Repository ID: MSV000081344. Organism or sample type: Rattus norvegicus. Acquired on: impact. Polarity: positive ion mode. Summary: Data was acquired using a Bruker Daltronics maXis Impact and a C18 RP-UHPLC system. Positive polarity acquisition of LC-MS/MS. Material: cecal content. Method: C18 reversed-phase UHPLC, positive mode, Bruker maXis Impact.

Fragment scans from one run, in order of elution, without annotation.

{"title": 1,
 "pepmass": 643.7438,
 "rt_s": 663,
 "msms": [[117.0867, 4], [175.1285, 4], [373.2239, 2], [389.2370, 3], [402.2447, 3], [409.2487, 3], [431.2648, 3], [433.2619, 4], [447.2766, 4], [460.2828, 6], [491.3012, 4], [505.3130, 3], [547.3367, 2], [549.3375, 4], [563.3540, 4], [607.3824, 2], [621.3888, 4], [643.7462, 100]]}

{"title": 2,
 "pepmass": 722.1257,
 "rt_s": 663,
 "msms": [[99.0758, 4], [117.0850, 6], [157.1140, 3], [175.1253, 4], [389.2318, 5], [432.2534, 4], [433.2603, 4], [438.2674, 6], [447.2732, 10], [461.2739, 6], [490.2968, 4], [505.3112, 4], [519.3135, 5], [548.3329, 3], [563.3524, 4], [667.4043, 4], [679.4291, 6], [722.1251, 100]]}

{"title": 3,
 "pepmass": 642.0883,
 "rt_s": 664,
 "msms": [[115.0696, 48], [117.0856, 98], [175.1246, 49], [351.2088, 45], [389.2314, 48], [409.7479, 40], [431.2585, 76], [433.2574, 81], [438.2715, 51], [447.2694, 100], [460.2803, 63], [491.2946, 72], [496.3078, 40], [505.3097, 87], [549.3314, 62], [563.3492, 87], [607.3733, 63], [621.3890, 73]]}

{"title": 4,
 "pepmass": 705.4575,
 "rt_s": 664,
 "msms": [[87.0391, 41], [115.0686, 45], [117.0852, 85], [157.1146, 100], [175.1246, 97], [233.1626, 45], [389.2269, 57], [419.2377, 41], [439.2572, 57], [447.2728, 61], [468.2738, 59], [505.3137, 49], [607.3742, 39], [623.3601, 48], [651.3949, 40], [679.4230, 51], [702.4407, 59], [703.4460, 68]]}

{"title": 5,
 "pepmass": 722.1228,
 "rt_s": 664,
 "msms": [[117.0855, 8], [157.1149, 5], [175.1254, 7], [389.2304, 5], [403.2310, 5], [409.2455, 6], [432.2486, 6], [438.2640, 6], [447.2668, 7], [461.2711, 6], [490.2909, 6], [490.7876, 6], [497.2984, 5], [519.3070, 6], [563.3521, 8], [621.3774, 6], [679.4304, 7], [722.1198, 100]]}

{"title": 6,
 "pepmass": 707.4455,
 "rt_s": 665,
 "msms": [[117.0852, 8], [157.1150, 4], [175.1234, 4], [389.2321, 6], [409.2477, 4], [410.2356, 5], [439.2589, 7], [447.2698, 8], [497.2968, 5], [504.3020, 4], [505.3057, 5], [526.3165, 4], [563.3434, 4], [621.3873, 4], [665.4084, 4], [679.4243, 7], [681.4069, 5], [707.4460, 100]]}

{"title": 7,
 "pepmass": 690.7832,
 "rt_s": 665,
 "msms": [[99.0733, 15], [117.0839, 23], [157.1137, 21], [175.1251, 25], [190.8929, 43], [395.2312, 15], [419.2417, 16], [446.2604, 20], [447.2723, 24], [463.2582, 16], [504.3052, 15], [505.3126, 16], [549.3389, 16], [621.3843, 31], [687.4299, 42], [687.7672, 100], [688.0981, 46], [688.4343, 25]]}

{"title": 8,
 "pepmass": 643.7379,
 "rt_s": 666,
 "msms": [[117.0856, 3], [389.2321, 5], [402.2401, 3], [409.2451, 2], [431.2575, 3], [433.2498, 3], [438.2697, 3], [447.2673, 4], [460.2777, 2], [467.2829, 3], [491.2916, 3], [505.3115, 4], [549.3326, 4], [563.3462, 3], [564.3544, 2], [607.3691, 4], [621.3854, 4], [643.7381, 100]]}

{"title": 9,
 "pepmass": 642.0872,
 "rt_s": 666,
 "msms": [[99.0746, 53], [117.0848, 100], [175.1241, 58], [375.2170, 55], [389.2300, 83], [402.2402, 63], [409.2469, 69], [431.2570, 66], [433.2531, 89], [447.2702, 75], [460.2760, 59], [467.2903, 61], [489.2983, 49], [491.2935, 67], [505.3093, 74], [549.3335, 69], [563.3480, 100], [607.3708, 77]]}

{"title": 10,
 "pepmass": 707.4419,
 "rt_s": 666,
 "msms": [[117.0842, 4], [133.0787, 4], [175.1248, 4], [380.2302, 4], [381.2195, 4], [389.2307, 4], [391.2115, 4], [409.7457, 4], [439.2552, 4], [447.2674, 5], [467.2843, 4], [468.2730, 6], [497.2969, 5], [505.3078, 5], [555.3356, 5], [621.3877, 7], [679.4283, 5], [707.4413, 100]]}

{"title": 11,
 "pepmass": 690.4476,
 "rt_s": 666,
 "msms": [[81.0282, 36], [117.0841, 63], [133.0795, 49], [175.1239, 57], [190.8913, 62], [389.2274, 48], [405.2246, 43], [424.2535, 34], [438.2662, 39], [447.2701, 39], [491.2892, 40], [563.3508, 39], [621.3812, 37], [637.3795, 38], [687.4247, 69], [687.7588, 100], [688.0950, 55], [688.4337, 34]]}

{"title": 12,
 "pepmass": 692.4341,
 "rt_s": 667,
 "msms": [[117.0844, 4], [157.1154, 3], [175.1235, 4], [190.8889, 4], [405.2265, 3], [409.2439, 3], [417.2442, 3], [431.2567, 3], [446.2604, 3], [447.2642, 3], [463.2628, 3], [475.2832, 4], [477.2773, 3], [504.3022, 4], [533.3193, 3], [563.3474, 3], [637.3777, 3], [692.4349, 100]]}

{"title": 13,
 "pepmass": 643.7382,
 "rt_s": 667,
 "msms": [[117.0853, 5], [375.2158, 2], [389.2308, 4], [402.2416, 2], [409.2498, 3], [431.2593, 4], [433.2584, 4], [438.2638, 3], [447.2693, 5], [460.2835, 3], [496.3069, 3], [505.3086, 4], [549.3286, 4], [563.3433, 2], [607.3710, 3], [621.3878, 4], [642.1437, 3], [643.7389, 100]]}

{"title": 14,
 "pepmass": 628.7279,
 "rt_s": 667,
 "msms": [[117.0845, 6], [175.1240, 3], [186.1147, 3], [233.1649, 3], [313.1818, 3], [380.2273, 7], [389.2316, 8], [409.2455, 4], [438.2626, 4], [447.2720, 7], [467.2861, 5], [496.3083, 4], [505.3102, 6], [563.3470, 7], [564.3516, 3], [621.3906, 6], [622.3893, 3], [628.7291, 100]]}

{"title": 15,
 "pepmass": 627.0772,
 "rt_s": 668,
 "msms": [[117.0860, 89], [175.1238, 66], [186.1135, 29], [233.1627, 35], [313.1826, 42], [351.2065, 36], [371.2238, 30], [380.2253, 50], [380.7277, 28], [389.2314, 93], [409.2439, 54], [438.2643, 64], [447.2700, 100], [448.2717, 29], [505.3085, 93], [563.3480, 84], [621.3856, 77], [624.0078, 32]]}

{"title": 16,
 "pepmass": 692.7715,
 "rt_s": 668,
 "msms": [[117.0842, 7], [157.1136, 5], [175.1254, 4], [190.8905, 5], [347.1847, 4], [389.2298, 5], [405.2258, 5], [409.2471, 5], [438.2661, 5], [446.2657, 5], [447.2695, 7], [475.2835, 6], [504.3006, 5], [505.3093, 6], [521.3065, 5], [563.3450, 4], [679.4310, 5], [692.7675, 100]]}

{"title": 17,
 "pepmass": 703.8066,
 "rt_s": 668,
 "msms": [[89.0560, 41], [117.0838, 86], [157.1138, 41], [175.1231, 67], [351.2096, 45], [410.2361, 51], [438.2682, 47], [439.2536, 53], [447.2694, 67], [468.7785, 47], [497.2949, 46], [505.3050, 71], [507.2894, 39], [526.3118, 45], [563.3433, 73], [621.3879, 55], [679.4271, 100], [681.4043, 63]]}

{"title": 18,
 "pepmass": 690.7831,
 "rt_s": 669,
 "msms": [[117.0849, 100], [133.0783, 35], [175.1244, 52], [190.8921, 32], [233.1619, 37], [388.2274, 57], [389.2321, 70], [405.2260, 41], [446.2642, 46], [447.2716, 53], [504.3088, 44], [505.3093, 53], [562.3389, 34], [563.3458, 48], [579.3465, 34], [621.3873, 52], [637.3853, 32], [679.4264, 44]]}

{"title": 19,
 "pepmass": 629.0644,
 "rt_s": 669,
 "msms": [[117.0851, 3], [175.1244, 4], [331.1956, 3], [371.2228, 2], [380.2266, 2], [389.2331, 6], [409.2489, 6], [438.2680, 4], [447.2700, 7], [467.2848, 4], [496.3123, 3], [496.8095, 2], [505.3111, 5], [563.3489, 5], [564.3544, 2], [621.3902, 6], [622.3885, 3], [629.0650, 100]]}

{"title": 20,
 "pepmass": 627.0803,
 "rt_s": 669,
 "msms": [[117.0841, 60], [175.1249, 36], [313.1855, 35], [331.1929, 29], [351.2078, 29], [371.2251, 31], [380.2268, 35], [389.2307, 93], [409.2479, 65], [438.2677, 42], [438.7719, 35], [447.2713, 100], [467.2888, 45], [496.3058, 38], [505.3091, 74], [563.3505, 59], [621.3870, 79], [622.3891, 32]]}

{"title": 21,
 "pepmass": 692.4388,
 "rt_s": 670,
 "msms": [[175.1253, 3], [186.1171, 3], [233.1637, 3], [380.2306, 3], [388.2274, 4], [389.2334, 3], [405.2287, 3], [409.2510, 4], [417.2453, 3], [446.2659, 3], [447.2713, 6], [475.2863, 3], [505.3128, 4], [521.3056, 3], [563.3506, 4], [621.3938, 4], [679.4328, 4], [692.4394, 100]]}

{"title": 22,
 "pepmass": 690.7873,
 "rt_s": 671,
 "msms": [[117.0850, 75], [175.1261, 78], [233.1643, 73], [389.2321, 77], [409.2477, 62], [417.2446, 57], [446.2680, 61], [447.2741, 100], [475.2862, 71], [475.7903, 62], [505.3149, 86], [521.3057, 57], [563.3537, 99], [579.3406, 73], [621.3928, 68], [637.3858, 59], [679.4335, 76], [687.4301, 64]]}

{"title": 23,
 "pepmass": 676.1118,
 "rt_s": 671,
 "msms": [[99.0770, 92], [117.0850, 92], [175.1249, 76], [395.2324, 84], [409.2550, 74], [419.2388, 96], [424.2547, 98], [447.2727, 80], [453.2723, 76], [477.2783, 62], [482.2946, 69], [505.3123, 100], [593.3582, 78], [621.3922, 79], [651.4007, 90], [672.7609, 87], [673.0890, 93], [673.4255, 68]]}

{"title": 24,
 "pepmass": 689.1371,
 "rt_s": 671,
 "msms": [[117.0852, 100], [157.1150, 54], [175.1256, 68], [233.1643, 49], [388.2279, 72], [389.2349, 86], [405.2288, 60], [409.2487, 70], [417.2479, 62], [438.2670, 58], [446.2666, 82], [447.2692, 80], [505.3123, 91], [563.3541, 62], [579.3447, 51], [621.3904, 56], [637.3900, 63], [679.4317, 79]]}

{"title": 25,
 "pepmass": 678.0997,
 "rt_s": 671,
 "msms": [[117.0851, 8], [389.2335, 6], [395.2280, 4], [409.2502, 5], [419.2404, 7], [424.2549, 8], [438.2722, 6], [447.2724, 10], [453.2707, 6], [453.7784, 5], [477.2816, 6], [505.3084, 5], [511.3125, 5], [563.3460, 6], [621.3893, 6], [651.4023, 7], [675.4219, 5], [678.0993, 100]]}

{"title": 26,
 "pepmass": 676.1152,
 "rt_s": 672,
 "msms": [[117.0870, 100], [175.1270, 63], [186.1182, 59], [201.1236, 41], [361.2043, 60], [389.2334, 69], [409.2566, 83], [419.2447, 60], [447.2764, 96], [453.2758, 79], [477.2855, 71], [505.3174, 54], [563.3569, 57], [593.3648, 43], [621.4003, 63], [651.4022, 65], [672.7587, 49], [673.0941, 53]]}

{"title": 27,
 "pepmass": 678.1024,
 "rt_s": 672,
 "msms": [[117.0870, 7], [380.2324, 4], [389.2387, 7], [395.2384, 5], [409.2526, 6], [419.2469, 7], [424.2575, 6], [433.2610, 4], [438.2726, 4], [447.2774, 8], [453.2797, 4], [477.2810, 6], [482.2958, 5], [505.3168, 4], [535.3240, 5], [563.3547, 5], [593.3609, 4], [678.1036, 100]]}

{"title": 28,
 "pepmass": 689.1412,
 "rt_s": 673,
 "msms": [[99.0762, 66], [117.0856, 78], [175.1284, 88], [389.2349, 47], [405.2286, 52], [417.2485, 51], [438.2775, 48], [446.2696, 57], [447.2775, 82], [463.2709, 52], [504.3095, 64], [505.3152, 100], [521.3044, 47], [533.3243, 44], [563.3568, 44], [621.3926, 46], [637.3922, 42], [679.4323, 70]]}

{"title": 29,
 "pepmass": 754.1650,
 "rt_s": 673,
 "msms": [[99.0748, 30], [115.0699, 36], [117.0862, 100], [157.1182, 35], [175.1261, 59], [389.2346, 39], [395.2404, 35], [425.2465, 32], [490.2924, 31], [505.3052, 33], [637.3851, 31], [651.3990, 37], [711.4255, 33], [711.9426, 45], [750.4800, 36], [750.8022, 57], [751.1454, 83], [751.4733, 46]]}

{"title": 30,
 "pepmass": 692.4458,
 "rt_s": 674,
 "msms": [[99.0768, 3], [117.0874, 4], [175.1290, 4], [371.2249, 3], [388.2286, 3], [389.2365, 4], [409.2506, 4], [417.2519, 3], [447.2763, 4], [463.2708, 3], [475.2916, 4], [504.3126, 3], [505.3190, 5], [563.3557, 3], [579.3550, 4], [637.3931, 3], [679.4359, 3], [692.4464, 100]]}

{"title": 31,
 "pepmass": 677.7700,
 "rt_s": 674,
 "msms": [[117.0860, 3], [380.2321, 3], [389.2410, 4], [395.2384, 3], [409.2511, 3], [419.2488, 3], [424.2602, 3], [438.2755, 3], [447.2798, 4], [453.2800, 4], [477.2922, 3], [482.2988, 4], [505.3149, 3], [511.3152, 3], [563.3549, 3], [593.3640, 3], [621.3951, 3], [677.7700, 100]]}

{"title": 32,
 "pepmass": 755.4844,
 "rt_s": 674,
 "msms": [[87.0383, 4], [99.0777, 6], [117.0860, 8], [133.0800, 5], [157.1171, 6], [175.1268, 7], [425.2493, 3], [433.2644, 4], [439.2627, 4], [447.2773, 4], [454.2690, 4], [483.2872, 4], [489.3048, 3], [505.3201, 3], [563.3588, 5], [570.3435, 4], [679.4366, 5], [755.4827, 100]]}

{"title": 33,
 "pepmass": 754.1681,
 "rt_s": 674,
 "msms": [[99.0777, 56], [117.0857, 84], [133.0805, 90], [157.1175, 68], [175.1265, 93], [233.1652, 43], [433.2626, 41], [447.2722, 61], [475.2856, 40], [563.3569, 46], [595.3465, 39], [665.4199, 46], [679.4453, 44], [737.4794, 42], [750.4742, 55], [750.8163, 100], [751.1459, 92], [751.4756, 88]]}

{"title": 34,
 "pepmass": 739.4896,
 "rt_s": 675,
 "msms": [[87.0398, 32], [99.0772, 24], [117.0875, 66], [157.1156, 32], [405.2336, 25], [424.2541, 24], [453.2733, 25], [461.7757, 25], [533.3304, 29], [535.3260, 25], [651.4091, 31], [692.1135, 32], [695.4254, 33], [709.4503, 24], [736.1370, 52], [736.4702, 100], [736.8054, 34], [737.4738, 37]]}

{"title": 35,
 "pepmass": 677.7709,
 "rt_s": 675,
 "msms": [[117.0874, 4], [175.1283, 2], [186.1187, 2], [389.2388, 4], [409.2560, 3], [419.2478, 5], [424.2597, 4], [438.2740, 3], [447.2780, 6], [453.2827, 4], [477.2889, 3], [482.3002, 3], [505.3167, 4], [535.3288, 3], [563.3566, 4], [621.3940, 5], [651.4111, 3], [677.7712, 100]]}

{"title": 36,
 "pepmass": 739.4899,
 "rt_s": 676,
 "msms": [[87.0410, 23], [99.0765, 55], [115.0707, 24], [117.0858, 47], [157.1169, 40], [175.1251, 26], [233.1647, 35], [417.2491, 24], [447.2747, 27], [505.3163, 38], [621.3899, 23], [665.4163, 26], [709.4535, 25], [736.1232, 50], [736.4703, 100], [736.8051, 63], [737.1378, 34], [737.4714, 40]]}

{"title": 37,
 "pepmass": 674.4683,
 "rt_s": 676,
 "msms": [[117.0862, 84], [157.1166, 61], [175.1280, 90], [361.2075, 63], [366.2182, 76], [389.2386, 77], [395.2367, 73], [409.2505, 57], [419.2455, 78], [438.2754, 62], [447.2754, 70], [453.2805, 100], [477.2874, 63], [482.2956, 74], [505.3149, 91], [511.3186, 57], [621.3969, 76], [651.4098, 86]]}

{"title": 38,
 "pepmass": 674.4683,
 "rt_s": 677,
 "msms": [[99.0775, 73], [117.0869, 100], [172.1026, 44], [175.1277, 52], [389.2380, 100], [409.2575, 44], [419.2449, 68], [424.2604, 50], [438.2759, 43], [447.2782, 91], [453.2758, 87], [477.2881, 70], [482.2979, 56], [505.3208, 86], [563.3524, 59], [593.3668, 60], [621.3950, 65], [651.4104, 68]]}

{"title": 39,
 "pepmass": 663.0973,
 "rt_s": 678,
 "msms": [[117.0867, 5], [373.2245, 4], [375.2227, 3], [389.2361, 7], [409.2526, 4], [431.2647, 5], [433.2638, 4], [447.2762, 7], [460.2824, 4], [467.2919, 3], [489.3051, 5], [496.3103, 3], [505.3163, 4], [549.3451, 3], [563.3608, 4], [607.3844, 3], [621.3949, 5], [663.0958, 100]]}

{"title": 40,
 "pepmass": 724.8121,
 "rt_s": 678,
 "msms": [[87.0415, 17], [89.0554, 17], [99.0760, 30], [115.0696, 18], [117.0872, 36], [157.1189, 22], [175.1283, 28], [361.2093, 18], [424.2521, 19], [453.2817, 23], [477.2857, 23], [482.3011, 17], [677.4335, 25], [677.7699, 18], [721.4601, 59], [721.7959, 100], [722.1299, 73], [722.4653, 35]]}

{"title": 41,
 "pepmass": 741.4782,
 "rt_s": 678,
 "msms": [[99.0758, 5], [117.0883, 8], [133.0810, 4], [388.2320, 3], [389.2376, 3], [432.2555, 4], [438.2772, 5], [447.2752, 4], [461.2787, 3], [490.2998, 4], [491.3033, 4], [504.3140, 5], [505.3186, 4], [519.3126, 5], [621.3928, 4], [679.4382, 4], [737.4736, 4], [741.4774, 100]]}

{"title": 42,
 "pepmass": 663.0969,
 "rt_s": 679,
 "msms": [[117.0879, 5], [158.9586, 4], [175.1282, 4], [375.2251, 3], [389.2372, 5], [402.2466, 4], [431.2671, 3], [433.2599, 3], [447.2767, 6], [489.3030, 4], [491.2971, 3], [505.3151, 3], [525.3281, 3], [549.3428, 4], [563.3605, 4], [607.3857, 4], [621.3978, 4], [663.0982, 100]]}

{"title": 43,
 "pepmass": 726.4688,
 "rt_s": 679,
 "msms": [[99.0753, 4], [117.0869, 5], [157.1177, 3], [175.1286, 2], [186.1204, 2], [389.2411, 2], [402.2468, 3], [410.2430, 3], [439.2683, 3], [468.2862, 3], [482.2947, 3], [496.3162, 2], [505.3158, 2], [593.3694, 3], [621.3941, 2], [651.4075, 3], [677.7753, 3], [726.4684, 100]]}

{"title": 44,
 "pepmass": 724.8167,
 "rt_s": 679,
 "msms": [[115.0709, 24], [117.0866, 62], [157.1162, 23], [175.1269, 49], [379.2243, 25], [389.2365, 32], [419.2488, 23], [439.2645, 27], [447.2780, 29], [477.2828, 23], [496.3043, 23], [504.3170, 29], [533.3324, 24], [555.3421, 26], [721.4630, 51], [721.7924, 100], [722.1301, 42], [722.4675, 28]]}

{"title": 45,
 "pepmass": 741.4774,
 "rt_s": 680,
 "msms": [[117.0863, 9], [133.0816, 7], [151.0806, 4], [175.1276, 4], [186.1190, 4], [389.2380, 5], [409.2518, 6], [431.2659, 5], [432.2528, 5], [447.2761, 4], [461.2795, 9], [505.3129, 6], [519.3163, 6], [621.4020, 4], [679.4401, 6], [737.4728, 5], [738.4830, 4], [741.4768, 100]]}

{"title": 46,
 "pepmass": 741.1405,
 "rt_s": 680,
 "msms": [[87.0406, 4], [99.0782, 5], [117.0856, 6], [175.1263, 4], [409.2534, 3], [438.2824, 3], [447.2751, 4], [461.2769, 3], [467.2900, 3], [493.2800, 3], [548.3370, 3], [563.3598, 4], [577.3531, 3], [621.3976, 4], [679.4420, 3], [725.4467, 4], [737.4704, 4], [741.1424, 100]]}

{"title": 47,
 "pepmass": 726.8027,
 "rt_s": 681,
 "msms": [[99.0763, 4], [117.0863, 7], [157.1170, 4], [175.1287, 6], [389.2382, 4], [417.2442, 5], [438.2767, 5], [439.2647, 4], [447.2784, 6], [453.2760, 4], [468.2868, 5], [475.2944, 4], [482.3018, 5], [505.3237, 4], [563.3641, 7], [665.4231, 4], [709.4453, 4], [726.8035, 100]]}

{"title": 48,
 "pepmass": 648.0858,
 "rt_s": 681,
 "msms": [[117.0882, 5], [175.1243, 5], [313.1874, 4], [351.2082, 3], [380.2335, 7], [380.7337, 3], [387.2188, 3], [389.2368, 7], [409.2588, 5], [438.2760, 6], [438.7752, 3], [447.2785, 11], [467.2908, 6], [505.3184, 6], [561.3355, 4], [563.3536, 4], [621.3958, 8], [648.0862, 100]]}

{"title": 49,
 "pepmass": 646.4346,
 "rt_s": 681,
 "msms": [[117.0869, 28], [175.1292, 23], [215.1387, 24], [389.2348, 29], [409.2547, 27], [438.2718, 23], [445.2616, 28], [447.2797, 99], [467.2941, 32], [467.7953, 23], [496.3142, 23], [505.3174, 62], [563.3575, 45], [621.3958, 29], [643.4130, 100], [643.7503, 54], [644.0818, 51], [644.4202, 41]]}

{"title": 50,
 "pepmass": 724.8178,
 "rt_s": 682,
 "msms": [[99.0774, 85], [117.0869, 80], [133.0818, 60], [157.1193, 100], [158.0889, 51], [175.1250, 98], [389.2366, 61], [409.2543, 49], [410.2434, 60], [439.2624, 54], [447.2780, 76], [468.2838, 46], [505.3154, 69], [563.3556, 60], [621.3939, 84], [679.4418, 53], [681.4243, 46], [721.4648, 67]]}

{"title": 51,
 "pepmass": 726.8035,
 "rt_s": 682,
 "msms": [[99.0765, 4], [117.0873, 6], [175.1267, 5], [389.2387, 4], [410.2435, 4], [417.2521, 4], [433.2617, 3], [438.2772, 4], [447.2833, 6], [449.2560, 3], [468.2843, 4], [496.3086, 4], [497.3079, 6], [563.3513, 4], [621.4004, 5], [679.4390, 5], [681.4172, 4], [726.8032, 100]]}

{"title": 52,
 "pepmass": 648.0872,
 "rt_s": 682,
 "msms": [[117.0867, 7], [175.1267, 3], [351.2135, 3], [380.2323, 3], [380.7384, 3], [389.2391, 6], [409.2522, 5], [438.2720, 5], [438.7725, 4], [447.2761, 12], [467.2961, 5], [496.3126, 4], [505.3188, 5], [525.3317, 5], [563.3602, 3], [621.3951, 8], [622.4037, 4], [648.0851, 100]]}

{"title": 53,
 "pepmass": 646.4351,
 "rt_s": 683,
 "msms": [[117.0863, 78], [175.1283, 52], [186.1190, 45], [313.1874, 35], [351.2145, 34], [389.2363, 66], [409.2537, 86], [438.2766, 72], [447.2762, 100], [467.2918, 46], [503.2993, 32], [505.3221, 74], [506.3150, 41], [563.3555, 73], [621.3970, 84], [643.4116, 52], [643.7516, 61], [644.4153, 34]]}

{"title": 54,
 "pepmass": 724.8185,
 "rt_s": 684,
 "msms": [[87.0409, 59], [115.0715, 63], [117.0864, 100], [157.1178, 65], [175.1273, 74], [186.1177, 52], [410.2433, 58], [439.2678, 69], [447.2775, 70], [449.2627, 47], [505.3091, 51], [526.3267, 69], [526.8282, 48], [563.3598, 79], [621.3992, 58], [679.4385, 73], [681.4150, 58], [721.7974, 53]]}

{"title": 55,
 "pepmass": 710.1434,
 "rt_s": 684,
 "msms": [[99.0769, 60], [117.0886, 84], [157.1187, 51], [175.1275, 75], [347.1908, 54], [380.2433, 54], [389.2427, 67], [447.2790, 78], [463.2728, 74], [467.2928, 53], [504.3119, 73], [505.3164, 90], [621.4059, 59], [637.3948, 53], [679.4372, 69], [706.7897, 100], [707.1173, 83], [707.4484, 76]]}

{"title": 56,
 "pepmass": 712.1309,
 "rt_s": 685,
 "msms": [[117.0859, 5], [388.2297, 6], [389.2379, 6], [409.2576, 4], [417.2511, 5], [431.2694, 6], [438.2740, 5], [463.2758, 5], [467.2932, 5], [475.2914, 5], [475.7969, 5], [504.3094, 6], [505.3197, 6], [511.3217, 5], [621.3975, 5], [679.4324, 6], [695.4263, 5], [712.1290, 100]]}

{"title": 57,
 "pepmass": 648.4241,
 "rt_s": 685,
 "msms": [[117.0859, 5], [186.1206, 3], [233.1685, 3], [380.2344, 4], [389.2386, 6], [409.2548, 8], [409.7579, 3], [438.2729, 5], [447.2812, 7], [467.2934, 4], [467.7999, 3], [496.3166, 4], [505.3194, 6], [525.3350, 3], [563.3630, 4], [621.4003, 5], [622.4047, 3], [648.4233, 100]]}

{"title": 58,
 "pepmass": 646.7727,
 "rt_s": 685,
 "msms": [[117.0870, 63], [157.0985, 33], [175.1292, 50], [186.1190, 38], [351.2141, 39], [371.2285, 35], [380.2361, 64], [389.2383, 81], [409.2578, 52], [409.7531, 33], [438.2735, 74], [438.7743, 36], [447.2785, 100], [467.2914, 49], [505.3209, 80], [563.3611, 65], [621.3997, 78], [622.4001, 39]]}

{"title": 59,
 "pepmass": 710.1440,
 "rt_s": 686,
 "msms": [[99.0764, 62], [117.0874, 100], [157.1175, 51], [175.1266, 74], [389.2407, 45], [405.2323, 57], [417.2512, 51], [438.2799, 52], [447.2805, 88], [467.2989, 48], [504.3117, 52], [505.3181, 71], [521.3093, 56], [621.3987, 53], [679.4317, 56], [695.4351, 53], [707.1257, 46], [707.4516, 58]]}

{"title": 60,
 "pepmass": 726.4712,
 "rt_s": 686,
 "msms": [[115.0730, 3], [175.1290, 5], [233.1655, 3], [381.2240, 4], [389.2405, 3], [391.2206, 3], [409.2605, 3], [410.2454, 4], [439.2619, 5], [447.2796, 5], [449.2607, 3], [468.2885, 4], [505.3215, 4], [555.3489, 3], [563.3610, 3], [679.4380, 4], [681.4194, 3], [726.4703, 100]]}

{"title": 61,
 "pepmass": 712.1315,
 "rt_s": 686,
 "msms": [[117.0880, 6], [175.1271, 6], [389.2374, 6], [417.2518, 5], [424.2582, 5], [446.2709, 7], [447.2795, 6], [463.2732, 4], [475.2917, 6], [496.3166, 4], [504.3138, 5], [505.3162, 5], [533.3298, 4], [563.3541, 4], [621.3959, 6], [637.3924, 4], [679.4398, 6], [712.1290, 100]]}

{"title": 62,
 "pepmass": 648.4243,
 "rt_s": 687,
 "msms": [[117.0879, 4], [175.1278, 4], [186.1189, 3], [313.1911, 3], [351.2151, 3], [380.2364, 4], [389.2399, 5], [409.2571, 6], [438.2735, 6], [438.7793, 3], [447.2794, 8], [467.2966, 5], [496.3156, 4], [505.3183, 6], [506.3252, 3], [563.3576, 7], [621.4005, 6], [648.4243, 100]]}

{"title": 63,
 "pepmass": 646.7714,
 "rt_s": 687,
 "msms": [[117.0875, 53], [175.1278, 32], [186.1190, 34], [380.2352, 39], [389.2406, 73], [409.2572, 48], [409.7607, 33], [438.2743, 70], [438.7767, 28], [447.2784, 100], [448.2842, 28], [467.2943, 61], [467.7957, 32], [496.3153, 41], [505.3174, 82], [525.3384, 34], [563.3572, 81], [621.3990, 72]]}

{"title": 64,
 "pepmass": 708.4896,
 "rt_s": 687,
 "msms": [[117.0878, 73], [175.1287, 100], [380.2375, 45], [388.2342, 47], [389.2404, 75], [417.2474, 46], [438.2751, 76], [446.2722, 59], [447.2782, 61], [467.2980, 57], [496.3181, 44], [504.3140, 49], [505.3166, 60], [563.3594, 48], [621.3988, 76], [679.4427, 57], [695.4355, 51], [706.7923, 65]]}

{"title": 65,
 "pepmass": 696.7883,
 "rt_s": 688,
 "msms": [[99.0771, 5], [117.0876, 7], [158.9590, 5], [175.1283, 5], [226.9454, 9], [395.2435, 5], [419.2521, 6], [438.2740, 5], [447.2774, 4], [453.2798, 6], [482.2950, 4], [505.3193, 7], [563.3611, 6], [593.3694, 5], [621.4011, 6], [651.4091, 6], [679.4369, 5], [696.7857, 100]]}

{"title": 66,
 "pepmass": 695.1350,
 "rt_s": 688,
 "msms": [[99.0765, 29], [158.9592, 26], [175.1276, 31], [233.1654, 26], [395.2417, 26], [409.2552, 28], [419.2500, 41], [438.2753, 50], [447.2792, 45], [505.3187, 28], [511.3209, 29], [593.3745, 28], [621.3991, 41], [648.4232, 25], [679.4346, 36], [692.1133, 71], [692.4479, 100], [692.7810, 60]]}

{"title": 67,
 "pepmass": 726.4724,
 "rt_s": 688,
 "msms": [[99.0776, 5], [115.0718, 4], [117.0884, 5], [157.1185, 4], [352.2076, 3], [380.2311, 4], [438.2809, 4], [447.2782, 4], [468.2895, 5], [468.7856, 4], [496.3173, 4], [497.3063, 6], [505.3208, 3], [526.3305, 4], [563.3577, 4], [621.4065, 4], [679.4457, 5], [726.4722, 100]]}

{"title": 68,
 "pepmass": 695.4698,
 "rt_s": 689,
 "msms": [[117.0878, 100], [175.1270, 56], [419.2506, 85], [424.2564, 69], [438.2751, 72], [447.2799, 96], [453.2846, 95], [477.2843, 56], [482.3010, 96], [505.3167, 62], [563.3582, 57], [621.4019, 61], [648.0858, 66], [648.4236, 79], [651.4059, 68], [692.1192, 81], [692.4449, 100], [692.7803, 74]]}

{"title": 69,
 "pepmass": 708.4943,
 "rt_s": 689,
 "msms": [[117.0881, 100], [175.1268, 64], [233.1681, 64], [389.2440, 70], [405.2371, 65], [417.2535, 92], [438.2748, 78], [446.2730, 78], [447.2781, 84], [463.2733, 71], [475.2930, 95], [504.3098, 62], [505.3204, 82], [521.3136, 63], [563.3589, 70], [637.3911, 61], [679.4415, 64], [695.4271, 60]]}

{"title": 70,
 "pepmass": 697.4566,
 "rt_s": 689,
 "msms": [[117.0880, 7], [226.9447, 5], [389.2380, 5], [395.2376, 4], [409.2549, 8], [419.2477, 6], [424.2592, 7], [438.2728, 4], [447.2798, 7], [453.2754, 5], [467.2959, 6], [477.2858, 5], [496.3170, 5], [505.3187, 6], [511.8187, 4], [563.3548, 5], [679.4399, 8], [697.4531, 100]]}

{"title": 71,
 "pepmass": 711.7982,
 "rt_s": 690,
 "msms": [[99.0777, 3], [117.0877, 4], [175.1284, 4], [388.2308, 3], [389.2411, 4], [409.2606, 3], [417.2542, 4], [438.2725, 2], [446.2725, 6], [447.2769, 3], [467.3012, 2], [475.2930, 3], [504.3143, 3], [505.3214, 3], [563.3575, 4], [579.3519, 3], [621.3997, 3], [711.7974, 100]]}

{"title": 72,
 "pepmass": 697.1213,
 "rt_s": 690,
 "msms": [[117.0871, 4], [175.1281, 3], [226.9444, 4], [389.2411, 3], [395.2394, 4], [409.2542, 3], [419.2501, 4], [424.2603, 4], [438.2782, 4], [447.2803, 5], [453.2789, 3], [477.2924, 3], [482.3002, 5], [505.3190, 5], [535.3265, 3], [621.4058, 3], [651.4108, 5], [697.1220, 100]]}

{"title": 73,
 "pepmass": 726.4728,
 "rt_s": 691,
 "msms": [[87.0403, 3], [117.0868, 5], [175.1266, 3], [333.1794, 3], [380.2372, 3], [381.2253, 3], [410.2440, 4], [439.2635, 5], [447.2789, 4], [467.2923, 3], [505.3179, 4], [507.3008, 3], [526.3286, 3], [555.8441, 3], [563.3605, 4], [621.4029, 4], [679.4401, 4], [726.4719, 100]]}

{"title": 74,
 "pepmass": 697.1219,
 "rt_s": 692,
 "msms": [[117.0874, 4], [175.1289, 3], [186.1198, 4], [380.2370, 3], [389.2387, 3], [409.2577, 3], [419.2504, 3], [447.2811, 5], [453.2825, 3], [477.2884, 3], [482.2997, 3], [496.3162, 3], [505.3182, 3], [563.3583, 3], [593.3715, 3], [621.4030, 4], [679.4402, 4], [697.1218, 100]]}
